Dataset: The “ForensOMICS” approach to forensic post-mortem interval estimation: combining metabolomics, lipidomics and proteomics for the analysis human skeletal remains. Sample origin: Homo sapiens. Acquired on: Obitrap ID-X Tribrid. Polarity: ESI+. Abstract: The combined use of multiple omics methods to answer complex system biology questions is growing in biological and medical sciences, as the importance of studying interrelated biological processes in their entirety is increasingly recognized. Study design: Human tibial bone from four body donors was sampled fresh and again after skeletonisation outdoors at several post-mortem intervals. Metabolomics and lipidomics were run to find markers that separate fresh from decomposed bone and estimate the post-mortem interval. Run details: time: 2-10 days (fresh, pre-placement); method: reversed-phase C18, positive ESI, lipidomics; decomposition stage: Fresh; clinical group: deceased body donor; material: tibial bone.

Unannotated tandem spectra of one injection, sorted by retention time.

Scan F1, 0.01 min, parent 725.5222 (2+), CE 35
picco 133.0860 int. 100
picco 173.4572 int. 72
picco 177.1123 int. 47
picco 199.1258 int. 10
picco 221.1387 int. 30
picco 229.6511 int. 12
picco 283.1754 int. 11
picco 309.1910 int. 14
picco 341.3425 int. 22
picco 385.3699 int. 19
picco 717.5079 int. 12
picco 725.5185 int. 19
picco 960.5980 int. 12
picco 1124.8245 int. 12

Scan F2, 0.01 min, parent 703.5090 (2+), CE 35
picco 133.0859 int. 100
picco 134.0894 int. 11
picco 173.4570 int. 74
picco 173.4660 int. 11
picco 177.1122 int. 41
picco 199.1252 int. 13
picco 221.1381 int. 16
picco 251.6656 int. 7
picco 309.1913 int. 7
picco 408.2120 int. 7
picco 417.2874 int. 7
picco 448.9093 int. 7
picco 547.9053 int. 7
picco 1320.0531 int. 7

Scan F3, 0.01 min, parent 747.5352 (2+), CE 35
picco 133.0860 int. 100
picco 173.4611 int. 87
picco 177.1122 int. 49
picco 199.1255 int. 13
picco 221.1387 int. 28
picco 243.1519 int. 13
picco 265.1650 int. 12
picco 341.3428 int. 19
picco 385.3681 int. 10
picco 730.5345 int. 11
picco 747.5378 int. 25
picco 1124.8206 int. 10
picco 1168.8584 int. 11
picco 1257.9100 int. 12

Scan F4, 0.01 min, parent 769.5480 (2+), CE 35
picco 131.0703 int. 11
picco 133.0860 int. 100
picco 173.4548 int. 55
picco 173.4647 int. 50
picco 177.1123 int. 45
picco 221.1385 int. 45
picco 265.1649 int. 14
picco 353.2186 int. 15
picco 761.5353 int. 21
picco 769.5408 int. 11
picco 828.5172 int. 15
picco 907.9783 int. 12
picco 1081.5399 int. 12
picco 1256.9023 int. 16

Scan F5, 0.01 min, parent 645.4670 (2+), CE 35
picco 117.0911 int. 11
picco 133.0859 int. 100
picco 173.4535 int. 16
picco 173.4629 int. 54
picco 177.1122 int. 57
picco 199.1259 int. 8
picco 221.1385 int. 26
picco 229.6529 int. 8
picco 313.3109 int. 14
picco 353.2177 int. 8
picco 686.7352 int. 7
picco 872.5399 int. 7
picco 1052.7670 int. 9
picco 1140.8279 int. 9

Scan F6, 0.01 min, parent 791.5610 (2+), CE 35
picco 133.0860 int. 100
picco 155.0987 int. 10
picco 173.4556 int. 54
picco 173.4653 int. 31
picco 177.1123 int. 39
picco 178.1154 int. 9
picco 221.1389 int. 23
picco 309.1916 int. 9
picco 341.3414 int. 10
picco 403.2684 int. 10
picco 679.4203 int. 10
picco 721.8301 int. 9
picco 774.5643 int. 11
picco 783.5533 int. 14

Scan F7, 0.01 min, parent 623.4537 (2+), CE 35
picco 117.0909 int. 18
picco 133.0860 int. 100
picco 147.3542 int. 25
picco 147.3645 int. 19
picco 147.3745 int. 15
picco 173.4555 int. 43
picco 173.4650 int. 24
picco 177.1123 int. 71
picco 199.1256 int. 16
picco 221.1384 int. 28
picco 243.1517 int. 16
picco 313.3115 int. 15
picco 873.5387 int. 12
picco 1053.7739 int. 12

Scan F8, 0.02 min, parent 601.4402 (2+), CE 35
picco 117.0908 int. 8
picco 133.0859 int. 100
picco 134.0893 int. 10
picco 173.4603 int. 72
picco 177.1124 int. 39
picco 178.3936 int. 7
picco 179.8011 int. 7
picco 199.1256 int. 8
picco 221.1390 int. 9
picco 260.1971 int. 7
picco 282.9008 int. 7
picco 288.5949 int. 7
picco 289.2051 int. 8
picco 571.6376 int. 9

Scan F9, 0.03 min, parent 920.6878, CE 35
picco 104.9297 int. 16
picco 125.8385 int. 18
picco 128.0964 int. 18
picco 133.0859 int. 100
picco 166.1380 int. 26
picco 177.1121 int. 24
picco 294.8922 int. 31
picco 333.9144 int. 29
picco 643.7833 int. 33
picco 735.6537 int. 30

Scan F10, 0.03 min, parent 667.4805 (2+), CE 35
picco 131.0702 int. 7
picco 133.0859 int. 100
picco 173.4604 int. 50
picco 177.1122 int. 44
picco 221.1387 int. 24
picco 265.1647 int. 8
picco 313.3105 int. 12
picco 353.2176 int. 10
picco 357.3368 int. 8
picco 828.5186 int. 10
picco 1008.7341 int. 7
picco 1053.7706 int. 8
picco 1097.7920 int. 10
picco 1140.8180 int. 8

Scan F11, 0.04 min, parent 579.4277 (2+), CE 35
picco 117.0909 int. 10
picco 133.0858 int. 100
picco 173.4604 int. 58
picco 177.1122 int. 45
picco 199.1253 int. 14
picco 221.1382 int. 20
picco 243.1522 int. 9
picco 265.1643 int. 13
picco 357.3374 int. 8
picco 570.6368 int. 7
picco 679.4145 int. 9
picco 876.6654 int. 8
picco 921.7034 int. 7
picco 964.7115 int. 9

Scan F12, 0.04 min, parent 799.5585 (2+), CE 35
picco 133.0859 int. 100
picco 173.4583 int. 90
picco 177.1122 int. 66
picco 221.1385 int. 23
picco 243.1514 int. 15
picco 309.1909 int. 12
picco 313.3103 int. 24
picco 357.3370 int. 14
picco 791.5456 int. 15
picco 799.5564 int. 19
picco 1092.6685 int. 10
picco 1093.6768 int. 10
picco 1130.4364 int. 10
picco 1184.8303 int. 10

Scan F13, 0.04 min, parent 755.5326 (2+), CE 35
picco 133.0859 int. 100
picco 134.0894 int. 16
picco 173.4538 int. 30
picco 173.4632 int. 77
picco 177.1123 int. 52
picco 221.1384 int. 23
picco 265.1643 int. 13
picco 283.1759 int. 17
picco 313.3105 int. 12
picco 357.3364 int. 14
picco 747.5186 int. 18
picco 1097.8018 int. 13
picco 1185.8531 int. 17
picco 1229.8816 int. 13

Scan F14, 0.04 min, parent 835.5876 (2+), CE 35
picco 147.3479 int. 21
picco 147.3587 int. 44
picco 147.3675 int. 25
picco 147.3772 int. 19
picco 173.4593 int. 100
picco 177.1121 int. 89
picco 199.1252 int. 19
picco 221.1387 int. 38
picco 341.3426 int. 22
picco 353.2180 int. 21
picco 385.3680 int. 18
picco 819.5873 int. 18
picco 1303.4695 int. 19
picco 1434.0032 int. 22

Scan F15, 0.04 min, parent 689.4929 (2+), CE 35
picco 133.0859 int. 100
picco 134.0892 int. 17
picco 173.4576 int. 69
picco 177.1123 int. 47
picco 178.1151 int. 11
picco 199.1259 int. 10
picco 221.1387 int. 21
picco 471.5782 int. 10
picco 504.0285 int. 10
picco 505.3154 int. 13
picco 691.0021 int. 13
picco 1033.2185 int. 11
picco 1177.9857 int. 11
picco 1318.9546 int. 11

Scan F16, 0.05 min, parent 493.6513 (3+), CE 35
picco 133.0859 int. 75
picco 143.8053 int. 9
picco 173.4557 int. 100
picco 173.4652 int. 51
picco 177.1122 int. 32
picco 178.1148 int. 12
picco 199.1255 int. 14
picco 221.1381 int. 29
picco 221.7598 int. 11
picco 288.9198 int. 11
picco 319.7082 int. 12
picco 680.4100 int. 16
picco 941.3743 int. 14
picco 1129.9095 int. 15

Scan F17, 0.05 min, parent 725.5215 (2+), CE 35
picco 133.0859 int. 92
picco 133.0913 int. 12
picco 173.4599 int. 100
picco 177.1124 int. 50
picco 199.1257 int. 9
picco 221.1383 int. 23
picco 385.3708 int. 13
picco 468.8782 int. 9
picco 712.4199 int. 9
picco 725.5181 int. 11
picco 819.2910 int. 11
picco 956.6661 int. 11
picco 1199.3560 int. 10
picco 1274.6472 int. 11

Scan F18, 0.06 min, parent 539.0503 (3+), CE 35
picco 173.4619 int. 100
picco 177.1122 int. 42
picco 199.1247 int. 18
picco 203.3231 int. 12
picco 216.4388 int. 13
picco 229.6521 int. 12
picco 249.1513 int. 10
picco 286.0819 int. 13
picco 300.3348 int. 12
picco 321.4384 int. 13
picco 327.2002 int. 15
picco 679.4131 int. 15
picco 1206.7131 int. 18
picco 1222.4921 int. 15

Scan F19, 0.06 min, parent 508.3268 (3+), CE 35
picco 133.0859 int. 68
picco 173.4587 int. 100
picco 177.1122 int. 31
picco 199.1252 int. 12
picco 221.1389 int. 13
picco 239.1494 int. 18
picco 282.6237 int. 9
picco 283.1755 int. 12
picco 298.7957 int. 11
picco 319.9342 int. 10
picco 353.2172 int. 10
picco 491.4305 int. 39
picco 665.4240 int. 15
picco 675.1234 int. 10

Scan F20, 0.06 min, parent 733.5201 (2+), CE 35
picco 131.0703 int. 8
picco 133.0860 int. 44
picco 173.4595 int. 100
picco 177.1123 int. 30
picco 199.1259 int. 7
picco 221.1384 int. 21
picco 283.1758 int. 11
picco 309.1917 int. 11
picco 357.3366 int. 11
picco 392.6617 int. 8
picco 457.3902 int. 8
picco 689.9689 int. 8
picco 826.8655 int. 8
picco 1291.0649 int. 7

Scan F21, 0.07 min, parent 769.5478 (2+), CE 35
picco 133.0859 int. 39
picco 172.0556 int. 7
picco 173.4603 int. 100
picco 177.1124 int. 23
picco 199.1253 int. 6
picco 281.6343 int. 7
picco 344.9072 int. 8
picco 452.0028 int. 8
picco 652.2880 int. 8
picco 704.1659 int. 9
picco 817.3692 int. 8
picco 976.7003 int. 7
picco 1042.4233 int. 8
picco 1434.2548 int. 8

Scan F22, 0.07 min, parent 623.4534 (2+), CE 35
picco 133.0859 int. 56
picco 173.4585 int. 100
picco 177.1120 int. 22
picco 199.1251 int. 14
picco 221.1387 int. 22
picco 250.8809 int. 10
picco 273.6789 int. 11
picco 273.8834 int. 10
picco 277.9796 int. 10
picco 451.3552 int. 9
picco 560.0336 int. 10
picco 588.1426 int. 9
picco 891.7209 int. 11
picco 1132.9434 int. 10

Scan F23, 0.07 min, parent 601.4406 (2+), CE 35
picco 133.0859 int. 70
picco 141.7561 int. 15
picco 173.4552 int. 100
picco 173.4649 int. 79
picco 177.1122 int. 36
picco 215.2000 int. 15
picco 221.4810 int. 16
picco 264.2946 int. 17
picco 264.5196 int. 15
picco 305.2414 int. 17
picco 460.3800 int. 16
picco 608.8337 int. 17
picco 968.9812 int. 17
picco 1196.5663 int. 20

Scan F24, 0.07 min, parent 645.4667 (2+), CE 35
picco 118.4910 int. 8
picco 133.0858 int. 47
picco 173.4532 int. 29
picco 173.4626 int. 100
picco 177.1124 int. 15
picco 199.1251 int. 10
picco 203.1854 int. 8
picco 221.1381 int. 8
picco 229.4301 int. 9
picco 309.1913 int. 9
picco 473.7892 int. 9
picco 510.9366 int. 10
picco 642.9456 int. 9
picco 1097.7970 int. 13

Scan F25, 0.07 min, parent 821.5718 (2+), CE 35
picco 147.3407 int. 16
picco 147.3510 int. 29
picco 147.3610 int. 39
picco 147.3712 int. 17
picco 173.4588 int. 100
picco 177.1124 int. 39
picco 199.1260 int. 23
picco 278.1945 int. 14
picco 313.3111 int. 14
picco 331.6665 int. 13
picco 343.7121 int. 14
picco 357.3373 int. 14
picco 670.7443 int. 13
picco 867.9349 int. 14

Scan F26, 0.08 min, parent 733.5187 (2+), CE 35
picco 133.0859 int. 100
picco 173.4555 int. 74
picco 173.4650 int. 42
picco 177.1124 int. 50
picco 178.1161 int. 11
picco 221.1384 int. 19
picco 349.9107 int. 11
picco 353.2178 int. 16
picco 549.3439 int. 11
picco 735.0278 int. 16
picco 953.0251 int. 10
picco 1054.7834 int. 10
picco 1114.0659 int. 10
picco 1214.9869 int. 11

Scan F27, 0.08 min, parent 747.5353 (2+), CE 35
picco 133.0860 int. 100
picco 173.4619 int. 36
picco 177.1123 int. 47
picco 199.1256 int. 18
picco 221.1385 int. 28
picco 243.1518 int. 12
picco 283.1758 int. 9
picco 341.3426 int. 15
picco 353.2185 int. 10
picco 385.3689 int. 10
picco 397.2439 int. 8
picco 730.5425 int. 10
picco 739.5239 int. 13
picco 1124.8210 int. 9

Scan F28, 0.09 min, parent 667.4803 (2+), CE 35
picco 133.0859 int. 100
picco 134.0890 int. 9
picco 173.4545 int. 15
picco 173.4645 int. 17
picco 177.1122 int. 59
picco 199.1252 int. 21
picco 221.1384 int. 29
picco 283.1752 int. 14
picco 313.3105 int. 16
picco 353.2182 int. 12
picco 357.3369 int. 14
picco 659.4689 int. 11
picco 1052.7653 int. 9
picco 1140.8191 int. 9

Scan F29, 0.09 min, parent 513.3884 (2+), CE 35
picco 117.0909 int. 10
picco 133.0860 int. 100
picco 173.4598 int. 37
picco 177.1122 int. 44
picco 199.1255 int. 22
picco 221.1386 int. 24
picco 327.2023 int. 24
picco 328.2048 int. 22
picco 384.2366 int. 12
picco 496.3947 int. 20
picco 547.3339 int. 10
picco 591.3608 int. 11
picco 635.3857 int. 10
picco 679.4097 int. 10

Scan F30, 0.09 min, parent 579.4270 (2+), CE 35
picco 117.0910 int. 12
picco 133.0859 int. 100
picco 134.0893 int. 13
picco 161.1176 int. 9
picco 173.4570 int. 64
picco 177.1123 int. 45
picco 221.1386 int. 17
picco 265.1658 int. 11
picco 309.1896 int. 10
picco 322.9150 int. 9
picco 635.3878 int. 11
picco 740.4617 int. 11
picco 921.6870 int. 12
picco 953.9674 int. 9

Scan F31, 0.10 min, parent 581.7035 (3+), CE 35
picco 173.4567 int. 100
picco 173.4658 int. 24
picco 177.1124 int. 64
picco 221.1388 int. 39
picco 265.1651 int. 19
picco 283.1754 int. 18
picco 305.7242 int. 18
picco 723.3764 int. 17
picco 723.4408 int. 19
picco 768.5547 int. 20
picco 925.6470 int. 24
picco 1208.3169 int. 18
picco 1448.6178 int. 18
picco 1478.4895 int. 17

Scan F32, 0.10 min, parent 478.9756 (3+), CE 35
picco 126.3703 int. 6
picco 133.0860 int. 47
picco 173.0310 int. 7
picco 173.4598 int. 100
picco 177.1120 int. 16
picco 194.2408 int. 9
picco 205.2278 int. 7
picco 226.3742 int. 9
picco 240.4409 int. 7
picco 246.0499 int. 8
picco 249.7831 int. 9
picco 300.8636 int. 8
picco 393.0987 int. 9
picco 659.5023 int. 8

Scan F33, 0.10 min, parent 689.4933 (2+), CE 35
picco 133.0859 int. 100
picco 134.0894 int. 11
picco 147.3560 int. 28
picco 147.3656 int. 13
picco 173.4550 int. 23
picco 173.4642 int. 26
picco 177.1123 int. 46
picco 221.1388 int. 22
picco 391.5464 int. 9
picco 564.8099 int. 9
picco 682.4848 int. 14
picco 796.5639 int. 9
picco 1098.7839 int. 11
picco 1218.1469 int. 9

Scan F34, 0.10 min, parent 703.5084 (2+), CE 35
picco 133.0860 int. 73
picco 139.0923 int. 7
picco 173.4590 int. 100
picco 177.1124 int. 42
picco 221.1386 int. 16
picco 338.0186 int. 9
picco 341.3407 int. 8
picco 385.3688 int. 7
picco 404.5255 int. 8
picco 418.8253 int. 8
picco 430.3186 int. 9
picco 671.5960 int. 8
picco 695.5028 int. 9
picco 1124.8147 int. 12

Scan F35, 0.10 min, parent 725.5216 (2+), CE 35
picco 133.0859 int. 65
picco 161.4676 int. 9
picco 173.0595 int. 10
picco 173.4537 int. 31
picco 173.4630 int. 100
picco 177.1124 int. 36
picco 221.1382 int. 18
picco 309.1904 int. 12
picco 353.2202 int. 14
picco 818.4416 int. 12
picco 1004.6227 int. 13
picco 1232.5814 int. 12
picco 1251.8600 int. 14
picco 1327.3754 int. 12

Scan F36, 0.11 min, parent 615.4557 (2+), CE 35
picco 117.0909 int. 12
picco 133.0858 int. 85
picco 173.4608 int. 100
picco 177.1120 int. 33
picco 221.1389 int. 25
picco 243.1514 int. 11
picco 247.5127 int. 11
picco 298.2024 int. 10
picco 326.4932 int. 11
picco 598.4585 int. 14
picco 607.4420 int. 11
picco 740.4743 int. 16
picco 766.1558 int. 12
picco 784.4874 int. 15

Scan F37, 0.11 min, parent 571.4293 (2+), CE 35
picco 117.0909 int. 10
picco 133.0859 int. 100
picco 171.4710 int. 9
picco 173.4540 int. 42
picco 173.4635 int. 77
picco 177.1123 int. 36
picco 213.3332 int. 9
picco 221.1391 int. 19
picco 371.2274 int. 10
picco 554.4338 int. 15
picco 701.3637 int. 9
picco 723.4385 int. 9
picco 737.2226 int. 10
picco 1121.4049 int. 10

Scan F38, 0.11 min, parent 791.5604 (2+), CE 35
picco 133.0859 int. 70
picco 173.4580 int. 100
picco 177.1123 int. 42
picco 199.1257 int. 9
picco 221.1384 int. 14
picco 341.3415 int. 15
picco 353.2168 int. 9
picco 385.3709 int. 9
picco 791.5652 int. 25
picco 960.5981 int. 10
picco 1056.4597 int. 9
picco 1124.8203 int. 9
picco 1212.8785 int. 10
picco 1561.7537 int. 9

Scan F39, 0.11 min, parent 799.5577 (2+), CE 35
picco 133.0860 int. 100
picco 147.3309 int. 15
picco 147.3401 int. 16
picco 147.3502 int. 21
picco 147.3595 int. 39
picco 147.3702 int. 15
picco 147.3801 int. 18
picco 173.4552 int. 46
picco 173.4646 int. 38
picco 177.1122 int. 45
picco 221.1387 int. 33
picco 353.2182 int. 18
picco 799.5590 int. 29
picco 1404.9637 int. 15

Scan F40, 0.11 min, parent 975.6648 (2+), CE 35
picco 159.7898 int. 10
picco 173.4543 int. 88
picco 173.4643 int. 100
picco 179.6783 int. 10
picco 182.6574 int. 11
picco 228.1703 int. 10
picco 235.9875 int. 12
picco 740.1746 int. 12
picco 978.8242 int. 14

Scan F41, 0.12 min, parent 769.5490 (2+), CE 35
picco 133.0859 int. 100
picco 134.0892 int. 10
picco 173.4606 int. 47
picco 177.1123 int. 52
picco 199.1255 int. 11
picco 221.1387 int. 22
picco 283.1756 int. 9
picco 309.1911 int. 10
picco 341.3423 int. 18
picco 342.3457 int. 9
picco 385.3695 int. 10
picco 761.5370 int. 12
picco 762.0370 int. 9
picco 1213.8834 int. 12

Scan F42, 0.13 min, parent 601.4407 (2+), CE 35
picco 117.0909 int. 13
picco 131.0703 int. 12
picco 133.0859 int. 100
picco 134.0893 int. 13
picco 173.4579 int. 71
picco 177.1123 int. 39
picco 178.1158 int. 8
picco 199.1254 int. 12
picco 221.1386 int. 31
picco 313.3102 int. 12
picco 357.3374 int. 7
picco 593.4285 int. 10
picco 680.4156 int. 8
picco 965.7212 int. 12

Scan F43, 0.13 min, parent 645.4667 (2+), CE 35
picco 117.0911 int. 13
picco 133.0860 int. 100
picco 134.0890 int. 9
picco 173.4612 int. 78
picco 177.1122 int. 48
picco 199.1253 int. 8
picco 221.1384 int. 19
picco 283.1756 int. 8
picco 306.8519 int. 14
picco 309.1913 int. 7
picco 313.3105 int. 12
picco 442.7678 int. 8
picco 877.6709 int. 8
picco 1097.1943 int. 7

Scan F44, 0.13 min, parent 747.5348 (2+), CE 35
picco 131.0700 int. 10
picco 133.0860 int. 100
picco 134.0893 int. 19
picco 173.4547 int. 58
picco 173.4644 int. 59
picco 177.1122 int. 43
picco 178.1158 int. 14
picco 221.1384 int. 20
picco 309.1914 int. 10
picco 441.1922 int. 10
picco 749.0377 int. 30
picco 749.5349 int. 24
picco 1215.8833 int. 13
picco 1473.8768 int. 11

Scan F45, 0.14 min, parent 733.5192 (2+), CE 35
picco 133.0860 int. 100
picco 134.0892 int. 21
picco 173.4571 int. 76
picco 177.1122 int. 59
picco 193.9165 int. 10
picco 221.1377 int. 24
picco 257.6910 int. 10
picco 329.0623 int. 10
picco 566.7985 int. 11
picco 726.0114 int. 14
picco 735.0250 int. 17
picco 996.8748 int. 12
picco 1084.8276 int. 10
picco 1098.8021 int. 15

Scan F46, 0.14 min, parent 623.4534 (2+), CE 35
picco 117.0908 int. 9
picco 133.0858 int. 100
picco 173.4563 int. 49
picco 173.4654 int. 15
picco 177.1122 int. 55
picco 221.1386 int. 38
picco 309.1918 int. 9
picco 313.3103 int. 12
picco 353.2173 int. 14
picco 357.3368 int. 12
picco 614.9390 int. 11
picco 723.4364 int. 9
picco 784.4874 int. 10
picco 828.5153 int. 9

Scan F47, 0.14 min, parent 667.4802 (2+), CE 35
picco 133.0860 int. 100
picco 173.4567 int. 46
picco 173.4659 int. 9
picco 177.1124 int. 33
picco 199.1257 int. 17
picco 221.1385 int. 21
picco 309.1904 int. 8
picco 313.3102 int. 26
picco 353.2165 int. 8
picco 357.3379 int. 10
picco 659.4686 int. 14
picco 872.5465 int. 8
picco 916.5676 int. 8
picco 1008.7396 int. 8

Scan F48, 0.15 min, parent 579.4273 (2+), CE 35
picco 117.0910 int. 12
picco 133.0859 int. 100
picco 173.4547 int. 36
picco 173.4644 int. 38
picco 177.1122 int. 36
picco 199.1261 int. 9
picco 221.1386 int. 25
picco 313.3102 int. 15
picco 397.2447 int. 9
picco 679.4118 int. 9
picco 723.4355 int. 9
picco 920.6932 int. 15
picco 921.6914 int. 9
picco 964.7133 int. 9

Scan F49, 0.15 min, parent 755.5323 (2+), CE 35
picco 131.0702 int. 13
picco 133.0860 int. 100
picco 147.3419 int. 14
picco 147.3525 int. 28
picco 147.3619 int. 25
picco 147.3728 int. 11
picco 147.3816 int. 11
picco 173.4612 int. 71
picco 177.1121 int. 38
picco 221.1387 int. 22
picco 313.3101 int. 19
picco 314.3140 int. 10
picco 632.6056 int. 12
picco 699.7800 int. 12

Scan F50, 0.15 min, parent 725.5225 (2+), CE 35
picco 133.0859 int. 98
picco 173.4588 int. 100
picco 177.1123 int. 41
picco 221.1387 int. 33
picco 229.6513 int. 14
picco 341.3412 int. 10
picco 385.3689 int. 12
picco 649.8567 int. 10
picco 705.6915 int. 9
picco 725.5195 int. 18
picco 812.4871 int. 10
picco 1081.7987 int. 12
picco 1168.8516 int. 9
picco 1213.8853 int. 12

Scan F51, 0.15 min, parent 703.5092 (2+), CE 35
picco 133.0860 int. 100
picco 173.4617 int. 62
picco 175.0968 int. 10
picco 177.1123 int. 56
picco 221.1387 int. 32
picco 265.1649 int. 12
picco 309.1906 int. 12
picco 341.3414 int. 16
picco 385.3690 int. 10
picco 686.5125 int. 10
picco 695.4997 int. 11
picco 872.5380 int. 10
picco 1080.8029 int. 10
picco 1081.8043 int. 11

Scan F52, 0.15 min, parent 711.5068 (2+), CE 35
picco 133.0859 int. 100
picco 173.4544 int. 44
picco 173.4641 int. 57
picco 177.1123 int. 46
picco 199.1248 int. 14
picco 221.1385 int. 25
picco 221.6395 int. 8
picco 265.1657 int. 11
picco 313.3102 int. 11
picco 357.3368 int. 8
picco 964.7124 int. 10
picco 1004.1201 int. 9
picco 1008.7316 int. 11
picco 1340.9696 int. 8

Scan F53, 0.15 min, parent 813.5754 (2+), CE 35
picco 173.4552 int. 100
picco 173.4648 int. 86
picco 177.1123 int. 60
picco 221.1385 int. 41
picco 222.1421 int. 19
picco 341.3410 int. 19
picco 386.3727 int. 19
picco 397.2415 int. 17
picco 480.7324 int. 16
picco 496.1076 int. 16
picco 917.5782 int. 19
picco 1301.9430 int. 17
picco 1345.9590 int. 20
picco 1385.6917 int. 15

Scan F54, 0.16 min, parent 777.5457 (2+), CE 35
picco 133.0860 int. 100
picco 147.3514 int. 19
picco 147.3613 int. 36
picco 147.3710 int. 14
picco 173.4599 int. 87
picco 177.1124 int. 61
picco 221.1379 int. 16
picco 313.3105 int. 16
picco 397.2436 int. 18
picco 470.7993 int. 14
picco 769.5314 int. 15
picco 1239.3789 int. 13
picco 1272.8900 int. 17
picco 1409.2192 int. 14

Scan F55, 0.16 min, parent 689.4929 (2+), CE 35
picco 133.0860 int. 100
picco 134.0895 int. 16
picco 173.4617 int. 61
picco 177.1122 int. 46
picco 178.1152 int. 10
picco 199.6269 int. 10
picco 221.1387 int. 30
picco 239.1491 int. 10
picco 283.1747 int. 9
picco 310.6511 int. 9
picco 357.3368 int. 9
picco 681.9838 int. 10
picco 1096.7428 int. 9
picco 1160.3153 int. 9

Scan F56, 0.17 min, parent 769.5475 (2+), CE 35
picco 133.0860 int. 100
picco 173.4612 int. 69
picco 177.1122 int. 34
picco 199.1257 int. 11
picco 221.1383 int. 27
picco 273.6776 int. 10
picco 341.3418 int. 17
picco 385.3708 int. 13
picco 412.1789 int. 9
picco 761.5346 int. 17
picco 769.5432 int. 13
picco 865.7750 int. 11
picco 943.5721 int. 10
picco 1124.8270 int. 11

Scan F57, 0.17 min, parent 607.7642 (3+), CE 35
picco 173.4540 int. 61
picco 173.4637 int. 100
picco 177.1121 int. 83
picco 199.1254 int. 23
picco 221.1387 int. 33
picco 234.2549 int. 17
picco 340.7585 int. 18
picco 522.8864 int. 20
picco 916.3796 int. 18
picco 916.8301 int. 18
picco 953.5061 int. 18
picco 1151.8076 int. 18
picco 1168.8489 int. 48
picco 1754.9093 int. 24

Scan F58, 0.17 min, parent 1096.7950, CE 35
picco 109.9177 int. 26
picco 133.0859 int. 100
picco 177.1125 int. 60
picco 196.7887 int. 39
picco 223.9235 int. 47
picco 237.2357 int. 42
picco 928.8107 int. 53
picco 1050.7883 int. 52

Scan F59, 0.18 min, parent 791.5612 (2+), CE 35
picco 133.0858 int. 100
picco 173.4574 int. 68
picco 175.0963 int. 10
picco 177.1121 int. 41
picco 221.1386 int. 15
picco 341.3423 int. 18
picco 385.3696 int. 14
picco 397.2454 int. 10
picco 774.5659 int. 11
picco 783.5463 int. 13
picco 1004.6151 int. 10
picco 1093.6740 int. 9
picco 1256.8954 int. 9
picco 1301.9396 int. 11

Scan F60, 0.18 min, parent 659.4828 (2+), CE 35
picco 117.0911 int. 18
picco 133.0859 int. 100
picco 134.0895 int. 23
picco 146.0936 int. 14
picco 173.4537 int. 38
picco 173.4631 int. 96
picco 177.1122 int. 46
picco 221.1383 int. 28
picco 308.4882 int. 13
picco 309.1924 int. 17
picco 324.9768 int. 13
picco 397.2436 int. 16
picco 843.0387 int. 13
picco 961.5941 int. 15

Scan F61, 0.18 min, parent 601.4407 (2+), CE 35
picco 117.0910 int. 10
picco 133.0859 int. 79
picco 134.0893 int. 9
picco 173.4531 int. 31
picco 173.4626 int. 100
picco 177.1123 int. 30
picco 215.8924 int. 10
picco 221.1389 int. 22
picco 244.4111 int. 9
picco 346.7558 int. 10
picco 364.3224 int. 10
picco 572.9695 int. 10
picco 852.8951 int. 10
picco 1052.7761 int. 10

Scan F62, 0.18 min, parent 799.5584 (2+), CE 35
picco 133.0859 int. 93
picco 134.0892 int. 8
picco 173.4582 int. 100
picco 177.1123 int. 42
picco 199.1255 int. 13
picco 221.1387 int. 19
picco 309.1917 int. 8
picco 313.3115 int. 12
picco 353.2155 int. 11
picco 505.7872 int. 8
picco 778.2019 int. 9
picco 799.5579 int. 11
picco 1273.9022 int. 10
picco 1333.7878 int. 8

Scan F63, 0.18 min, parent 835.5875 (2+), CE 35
picco 147.3431 int. 16
picco 147.3522 int. 41
picco 147.3625 int. 42
picco 147.3718 int. 20
picco 173.4602 int. 100
picco 175.0963 int. 17
picco 177.1123 int. 92
picco 178.1155 int. 15
picco 221.1387 int. 31
picco 283.1755 int. 18
picco 341.3414 int. 20
picco 930.1257 int. 16
picco 1262.4365 int. 17
picco 1478.0325 int. 19

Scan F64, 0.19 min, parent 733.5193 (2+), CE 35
picco 133.0860 int. 96
picco 173.4558 int. 100
picco 173.4653 int. 43
picco 177.1123 int. 42
picco 178.1156 int. 14
picco 199.1253 int. 12
picco 199.6271 int. 12
picco 221.1386 int. 17
picco 221.6404 int. 11
picco 496.2902 int. 12
picco 576.6144 int. 11
picco 735.0233 int. 23
picco 859.8400 int. 12
picco 1429.1072 int. 14

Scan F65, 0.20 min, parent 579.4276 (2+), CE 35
picco 117.0910 int. 12
picco 133.0860 int. 100
picco 173.4535 int. 10
picco 173.4630 int. 27
picco 177.1123 int. 51
picco 199.1257 int. 18
picco 221.1386 int. 27
picco 243.1517 int. 9
picco 283.1753 int. 11
picco 313.3105 int. 14
picco 353.2178 int. 9
picco 357.3372 int. 10
picco 920.6862 int. 10
picco 921.6879 int. 9

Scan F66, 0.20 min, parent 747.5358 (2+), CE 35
picco 131.0702 int. 10
picco 133.0860 int. 100
picco 134.0892 int. 19
picco 161.1174 int. 10
picco 173.4592 int. 85
picco 177.1122 int. 47
picco 178.1160 int. 12
picco 199.6268 int. 9
picco 221.1384 int. 17
picco 342.3458 int. 13
picco 354.2209 int. 9
picco 740.0279 int. 9
picco 749.0445 int. 16
picco 749.5411 int. 10

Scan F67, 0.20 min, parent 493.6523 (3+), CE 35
picco 133.0860 int. 59
picco 155.0990 int. 12
picco 173.4537 int. 41
picco 173.4633 int. 100
picco 177.1128 int. 18
picco 199.1253 int. 23
picco 221.1387 int. 17
picco 224.2009 int. 10
picco 248.6532 int. 10
picco 382.8743 int. 10
picco 1071.2390 int. 12
picco 1189.7670 int. 11
picco 1220.1445 int. 12
picco 1347.3734 int. 11

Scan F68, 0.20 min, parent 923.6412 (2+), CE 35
picco 168.6220 int. 16
picco 173.4539 int. 45
picco 173.4633 int. 100
picco 177.1123 int. 41
picco 200.6072 int. 18
picco 218.8663 int. 18
picco 221.1393 int. 28
picco 227.0298 int. 18
picco 251.7878 int. 19
picco 290.6544 int. 23
picco 382.5304 int. 23
picco 412.7077 int. 23
picco 825.9811 int. 21
picco 1171.3782 int. 21

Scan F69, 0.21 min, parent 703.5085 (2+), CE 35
picco 133.0860 int. 100
picco 173.4569 int. 92
picco 173.4661 int. 15
picco 177.1124 int. 56
picco 199.1257 int. 14
picco 221.1385 int. 47
picco 229.6516 int. 12
picco 243.1515 int. 17
picco 265.1647 int. 12
picco 341.3415 int. 31
picco 385.3695 int. 13
picco 695.4979 int. 12
picco 740.4702 int. 12
picco 1081.8055 int. 12

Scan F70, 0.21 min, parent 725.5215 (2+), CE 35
picco 133.0859 int. 100
picco 173.4569 int. 68
picco 177.1124 int. 37
picco 199.1254 int. 14
picco 221.1385 int. 35
picco 243.1516 int. 12
picco 309.1911 int. 15
picco 341.3411 int. 11
picco 385.3680 int. 14
picco 725.5180 int. 12
picco 916.5723 int. 11
picco 960.5968 int. 11
picco 1080.7981 int. 12
picco 1212.8820 int. 13

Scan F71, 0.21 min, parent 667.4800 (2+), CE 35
picco 133.0859 int. 100
picco 173.4538 int. 40
picco 173.4632 int. 86
picco 177.1123 int. 56
picco 199.1257 int. 14
picco 221.1386 int. 44
picco 313.3113 int. 24
picco 353.2173 int. 15
picco 357.3362 int. 16
picco 658.9669 int. 14
picco 784.4917 int. 15
picco 916.0357 int. 14
picco 916.5671 int. 15
picco 1008.7369 int. 14

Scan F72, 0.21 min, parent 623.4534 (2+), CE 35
picco 117.0909 int. 9
picco 119.3640 int. 6
picco 121.9862 int. 6
picco 133.0860 int. 61
picco 133.5524 int. 6
picco 135.0587 int. 6
picco 173.4617 int. 100
picco 177.1124 int. 34
picco 179.3253 int. 8
picco 199.1255 int. 10
picco 221.1381 int. 11
picco 446.9051 int. 9
picco 572.1354 int. 9
picco 877.6643 int. 11

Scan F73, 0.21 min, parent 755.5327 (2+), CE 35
picco 133.0860 int. 48
picco 173.4589 int. 100
picco 177.1122 int. 28
picco 191.5740 int. 7
picco 206.2322 int. 6
picco 220.8406 int. 7
picco 254.3507 int. 7
picco 281.8211 int. 6
picco 569.6693 int. 7
picco 624.2155 int. 7
picco 932.6766 int. 8
picco 1192.4514 int. 7
picco 1491.3116 int. 8
picco 1497.3175 int. 8

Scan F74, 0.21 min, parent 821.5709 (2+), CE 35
picco 147.3415 int. 22
picco 147.3509 int. 43
picco 147.3609 int. 43
picco 147.3707 int. 20
picco 147.3807 int. 21
picco 173.4574 int. 100
picco 177.1123 int. 84
picco 221.1388 int. 48
picco 237.5503 int. 18
picco 313.3109 int. 24
picco 702.1833 int. 19
picco 813.5599 int. 17
picco 956.6190 int. 19
picco 1228.8947 int. 20

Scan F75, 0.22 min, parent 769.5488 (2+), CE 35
picco 133.0860 int. 100
picco 173.4594 int. 34
picco 177.1122 int. 53
picco 199.1255 int. 12
picco 221.1387 int. 28
picco 243.1519 int. 10
picco 283.1750 int. 10
picco 341.3418 int. 12
picco 353.2177 int. 9
picco 385.3687 int. 8
picco 761.5363 int. 9
picco 769.5477 int. 17
picco 960.5889 int. 8
picco 1212.8765 int. 8

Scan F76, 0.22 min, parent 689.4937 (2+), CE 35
picco 133.0860 int. 88
picco 134.0893 int. 14
picco 173.4583 int. 100
picco 177.1123 int. 35
picco 178.1152 int. 7
picco 199.1257 int. 8
picco 221.1389 int. 12
picco 222.1422 int. 8
picco 265.1651 int. 8
picco 284.1791 int. 8
picco 353.2191 int. 9
picco 413.1789 int. 7
picco 555.9453 int. 7
picco 690.9985 int. 7

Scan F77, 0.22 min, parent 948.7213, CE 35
picco 103.9251 int. 21
picco 119.8465 int. 22
picco 130.9148 int. 26
picco 132.8774 int. 25
picco 133.0858 int. 100
picco 139.8295 int. 25
picco 139.9961 int. 28
picco 164.9200 int. 39
picco 177.1118 int. 58
picco 258.7725 int. 37
picco 909.4813 int. 42
picco 916.2424 int. 45
picco 935.3005 int. 39

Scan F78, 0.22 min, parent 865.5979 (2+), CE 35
picco 147.3432 int. 30
picco 147.3538 int. 67
picco 147.3632 int. 40
picco 147.3741 int. 29
picco 160.8824 int. 23
picco 173.4539 int. 73
picco 173.4637 int. 100
picco 177.1123 int. 38
picco 221.1390 int. 27
picco 221.6933 int. 24
picco 224.5031 int. 28
picco 263.4135 int. 24
picco 309.1923 int. 29
picco 636.0309 int. 26

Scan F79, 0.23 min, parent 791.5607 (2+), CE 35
picco 133.0860 int. 91
picco 173.4619 int. 100
picco 177.1124 int. 55
picco 215.6836 int. 10
picco 221.1386 int. 31
picco 316.0680 int. 10
picco 341.3442 int. 16
picco 350.9948 int. 11
picco 625.2861 int. 11
picco 791.5635 int. 24
picco 1179.5367 int. 11
picco 1301.9415 int. 11
picco 1302.9209 int. 10
picco 1384.4640 int. 11

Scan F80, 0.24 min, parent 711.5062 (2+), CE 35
picco 133.0859 int. 88
picco 173.4555 int. 100
picco 173.4649 int. 56
picco 177.1123 int. 49
picco 199.1256 int. 17
picco 221.1380 int. 17
picco 281.7512 int. 14
picco 283.1741 int. 19
picco 313.3091 int. 14
picco 425.0371 int. 16
picco 571.7123 int. 14
picco 703.4910 int. 15
picco 726.9899 int. 15
picco 767.9828 int. 14

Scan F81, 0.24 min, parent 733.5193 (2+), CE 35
picco 133.0860 int. 100
picco 173.4594 int. 91
picco 177.1122 int. 55
picco 199.1255 int. 13
picco 221.1387 int. 33
picco 243.1517 int. 16
picco 313.3106 int. 14
picco 353.2187 int. 12
picco 357.3358 int. 10
picco 620.0397 int. 10
picco 725.5054 int. 13
picco 810.8718 int. 9
picco 1092.6752 int. 13
picco 1096.7944 int. 13

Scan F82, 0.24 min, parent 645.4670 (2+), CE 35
picco 133.0860 int. 61
picco 173.4613 int. 100
picco 177.1124 int. 43
picco 221.1384 int. 22
picco 265.1646 int. 9
picco 309.1911 int. 7
picco 313.3105 int. 10
picco 357.3382 int. 15
picco 433.9306 int. 8
picco 460.2826 int. 8
picco 637.4510 int. 8
picco 723.4423 int. 10
picco 1052.7653 int. 8
picco 1174.5920 int. 8

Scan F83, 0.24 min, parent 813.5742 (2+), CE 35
picco 173.4610 int. 100
picco 177.1123 int. 47
picco 190.8349 int. 8
picco 221.1383 int. 27
picco 281.0299 int. 10
picco 309.1913 int. 10
picco 320.7527 int. 10
picco 341.3412 int. 9
picco 361.0758 int. 9
picco 385.3697 int. 10
picco 635.5094 int. 9
picco 813.5728 int. 22
picco 1146.4622 int. 10
picco 1213.8658 int. 10

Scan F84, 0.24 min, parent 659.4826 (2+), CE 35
picco 133.0859 int. 71
picco 147.3448 int. 21
picco 147.3549 int. 42
picco 147.3641 int. 24
picco 173.4594 int. 100
picco 177.1123 int. 48
picco 221.1385 int. 23
picco 241.3849 int. 16
picco 485.7208 int. 17
picco 566.0402 int. 18
picco 828.5148 int. 21
picco 964.5386 int. 17
picco 1081.8035 int. 28
picco 1275.9100 int. 16

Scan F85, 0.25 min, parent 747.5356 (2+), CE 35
picco 133.0860 int. 100
picco 134.0893 int. 8
picco 173.4588 int. 31
picco 177.1123 int. 47
picco 199.1253 int. 10
picco 221.1386 int. 33
picco 243.1516 int. 9
picco 265.1650 int. 11
picco 283.1754 int. 10
picco 341.3427 int. 15
picco 353.2179 int. 9
picco 385.3683 int. 14
picco 730.5390 int. 8
picco 739.5219 int. 11

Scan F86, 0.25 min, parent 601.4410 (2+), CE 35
picco 117.0909 int. 15
picco 133.0859 int. 100
picco 134.0891 int. 12
picco 173.4569 int. 37
picco 177.1122 int. 44
picco 178.1158 int. 9
picco 199.1255 int. 10
picco 221.1385 int. 25
picco 283.1750 int. 9
picco 309.1914 int. 10
picco 313.3108 int. 11
picco 593.4277 int. 11
picco 965.7164 int. 10
picco 1009.7451 int. 11

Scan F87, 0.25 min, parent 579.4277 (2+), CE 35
picco 117.0909 int. 13
picco 133.0860 int. 100
picco 134.0892 int. 10
picco 173.4607 int. 84
picco 177.1123 int. 52
picco 199.1257 int. 10
picco 221.1382 int. 22
picco 283.1754 int. 11
picco 313.3119 int. 10
picco 636.3922 int. 9
picco 680.4158 int. 8
picco 877.6656 int. 8
picco 921.6929 int. 11
picco 965.7153 int. 11

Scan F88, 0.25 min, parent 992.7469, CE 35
picco 133.0861 int. 65
picco 177.1124 int. 100
picco 194.7861 int. 63
picco 252.8444 int. 71
picco 254.1290 int. 63
picco 347.3929 int. 65
picco 407.9305 int. 62
picco 535.5046 int. 67
picco 542.2356 int. 64
picco 575.0428 int. 63
picco 629.4279 int. 63
picco 777.5039 int. 65
picco 900.3515 int. 72
picco 976.7285 int. 90

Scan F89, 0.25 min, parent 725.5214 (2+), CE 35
picco 133.0860 int. 100
picco 173.4545 int. 47
picco 173.4640 int. 55
picco 177.1122 int. 55
picco 199.1254 int. 27
picco 221.1385 int. 42
picco 309.1911 int. 17
picco 341.3431 int. 15
picco 385.3705 int. 20
picco 613.8340 int. 16
picco 725.5231 int. 22
picco 1005.6228 int. 18
picco 1048.6420 int. 17
picco 1168.8469 int. 17

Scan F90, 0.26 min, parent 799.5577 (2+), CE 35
picco 133.0860 int. 100
picco 173.4539 int. 46
picco 173.4634 int. 100
picco 177.1122 int. 54
picco 190.2014 int. 18
picco 200.1834 int. 19
picco 220.0629 int. 19
picco 221.1383 int. 22
picco 462.6953 int. 20
picco 566.8568 int. 22
picco 593.4122 int. 20
picco 700.1808 int. 21
picco 776.4941 int. 18
picco 777.2404 int. 19

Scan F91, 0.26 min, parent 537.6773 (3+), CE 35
picco 161.3591 int. 8
picco 162.3019 int. 8
picco 173.4594 int. 100
picco 177.1123 int. 36
picco 220.9642 int. 8
picco 243.1522 int. 16
picco 259.2032 int. 8
picco 288.4681 int. 10
picco 337.1134 int. 10
picco 422.7818 int. 10
picco 439.6853 int. 9
picco 615.1914 int. 10
picco 633.9800 int. 9
picco 925.6401 int. 11
